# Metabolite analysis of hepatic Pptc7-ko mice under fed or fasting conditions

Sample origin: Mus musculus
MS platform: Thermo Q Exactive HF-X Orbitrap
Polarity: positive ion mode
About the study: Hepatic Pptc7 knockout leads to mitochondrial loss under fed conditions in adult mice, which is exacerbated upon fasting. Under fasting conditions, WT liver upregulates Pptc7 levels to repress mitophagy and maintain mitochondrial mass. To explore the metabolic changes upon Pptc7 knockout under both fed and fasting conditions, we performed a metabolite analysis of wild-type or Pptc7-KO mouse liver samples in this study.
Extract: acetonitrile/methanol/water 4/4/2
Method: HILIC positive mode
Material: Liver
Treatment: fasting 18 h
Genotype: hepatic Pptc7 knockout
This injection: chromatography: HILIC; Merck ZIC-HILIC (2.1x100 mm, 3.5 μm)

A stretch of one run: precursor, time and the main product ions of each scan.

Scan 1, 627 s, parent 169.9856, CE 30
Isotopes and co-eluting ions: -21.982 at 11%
Strong (33-100%): [124.087	152.022	169.986]
Medium (8-33%): [109.076	111.092]

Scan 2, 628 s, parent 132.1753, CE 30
Strong (33-100%): [90.055]
Weak (0-8%): [87.056	114.066]

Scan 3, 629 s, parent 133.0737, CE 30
Strong (33-100%): [90.055	91.059]
Medium (8-33%): [91.052	133.074]
Weak (0-8%): [88.059	115.070]

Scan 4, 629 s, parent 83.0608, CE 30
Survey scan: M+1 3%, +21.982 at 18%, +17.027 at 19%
Strong (33-100%): [83.061]
Weak (0-8%): [54.034	56.050]

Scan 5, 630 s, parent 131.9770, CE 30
Strong (33-100%): [90.055]
Weak (0-8%): [87.056	114.066]

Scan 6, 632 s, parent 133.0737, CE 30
Strong (33-100%): [90.055	91.059]
Medium (8-33%): [91.052	133.074]
Weak (0-8%): [87.056	115.070]

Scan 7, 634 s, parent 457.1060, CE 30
Strong (33-100%): [184.090	310.115	326.110]
Medium (8-33%): [185.098	339.021]
Weak (0-8%): [58.066	186.106	199.114	230.095	242.095	251.042	268.042	286.053	354.105	370.100	398.094]

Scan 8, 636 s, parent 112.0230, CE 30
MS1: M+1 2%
Strong (33-100%): [94.013	112.023]
Weak (0-8%): [76.002	92.017	95.061]

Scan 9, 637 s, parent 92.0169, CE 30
Strong (33-100%): [63.986	74.006	92.017]
Weak (0-8%): [62.990]

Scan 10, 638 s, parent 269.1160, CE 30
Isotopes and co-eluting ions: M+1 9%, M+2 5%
Strong (33-100%): [210.043]
Medium (8-33%): [269.116]
Weak (0-8%): [60.081]

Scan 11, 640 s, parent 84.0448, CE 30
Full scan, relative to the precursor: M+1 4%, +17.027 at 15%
Strong (33-100%): [56.050	84.045]
Weak (0-8%): [53.003]

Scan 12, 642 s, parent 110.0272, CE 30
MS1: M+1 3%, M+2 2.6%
Strong (33-100%): [92.017	110.027]

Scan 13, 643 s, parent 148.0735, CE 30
Strong (33-100%): [85.048	131.053]
Medium (8-33%): [84.045]
Weak (0-8%): [54.964	102.075	122.089]

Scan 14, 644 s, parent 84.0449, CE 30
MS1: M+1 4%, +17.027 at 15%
Strong (33-100%): [56.050	84.045]
Weak (0-8%): [67.990]

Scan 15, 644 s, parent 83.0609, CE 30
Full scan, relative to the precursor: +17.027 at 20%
Strong (33-100%): [83.061]
Medium (8-33%): [56.050]
Weak (0-8%): [54.034	55.030	66.034]

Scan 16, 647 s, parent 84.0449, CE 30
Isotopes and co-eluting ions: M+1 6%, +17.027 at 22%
Strong (33-100%): [56.050	84.045]
Weak (0-8%): [53.003	57.054]

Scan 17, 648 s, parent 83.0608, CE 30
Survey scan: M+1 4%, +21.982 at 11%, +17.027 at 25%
Strong (33-100%): [83.061]
Medium (8-33%): [56.050]
Weak (0-8%): [54.035	66.034]

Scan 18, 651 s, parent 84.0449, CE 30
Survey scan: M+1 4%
Strong (33-100%): [56.050	84.045]
Weak (0-8%): [53.003]

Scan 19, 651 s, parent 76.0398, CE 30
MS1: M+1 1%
Strong (33-100%): [58.066	59.074	76.040]
Weak (0-8%): [50.619	52.471	53.115	55.900	56.050	56.610	58.996	61.397]

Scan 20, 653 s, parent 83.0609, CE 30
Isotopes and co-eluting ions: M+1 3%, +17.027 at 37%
Strong (33-100%): [83.061]
Weak (0-8%): [54.034	56.050]

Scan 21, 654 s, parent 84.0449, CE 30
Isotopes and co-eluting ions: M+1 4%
Strong (33-100%): [56.050	84.045]
Weak (0-8%): [53.003]

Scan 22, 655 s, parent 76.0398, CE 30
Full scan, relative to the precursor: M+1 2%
Strong (33-100%): [58.066	59.074]
Medium (8-33%): [76.040]

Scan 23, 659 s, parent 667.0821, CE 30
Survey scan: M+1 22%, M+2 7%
Strong (33-100%): [136.062]
Medium (8-33%): [348.070]

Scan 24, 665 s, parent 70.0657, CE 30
Strong (33-100%): [70.066]
Weak (0-8%): [68.050]

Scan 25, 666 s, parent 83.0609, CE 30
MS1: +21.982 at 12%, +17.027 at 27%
Strong (33-100%): [83.061]
Weak (0-8%): [56.050	62.432]

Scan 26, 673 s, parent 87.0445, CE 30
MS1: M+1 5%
Strong (33-100%): [87.044]
Weak (0-8%): [69.034	70.066]

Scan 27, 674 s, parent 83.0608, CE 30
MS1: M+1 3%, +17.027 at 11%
Strong (33-100%): [83.061]
Weak (0-8%): [56.050]

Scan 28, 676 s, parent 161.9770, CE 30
Strong (33-100%): [60.081	103.039]
Medium (8-33%): [85.029	102.092]

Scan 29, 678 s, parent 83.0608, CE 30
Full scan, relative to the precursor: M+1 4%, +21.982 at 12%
Strong (33-100%): [83.061]
Weak (0-8%): [55.030	56.050]

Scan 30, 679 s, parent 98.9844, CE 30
Strong (33-100%): [98.985]
Weak (0-8%): [80.974]
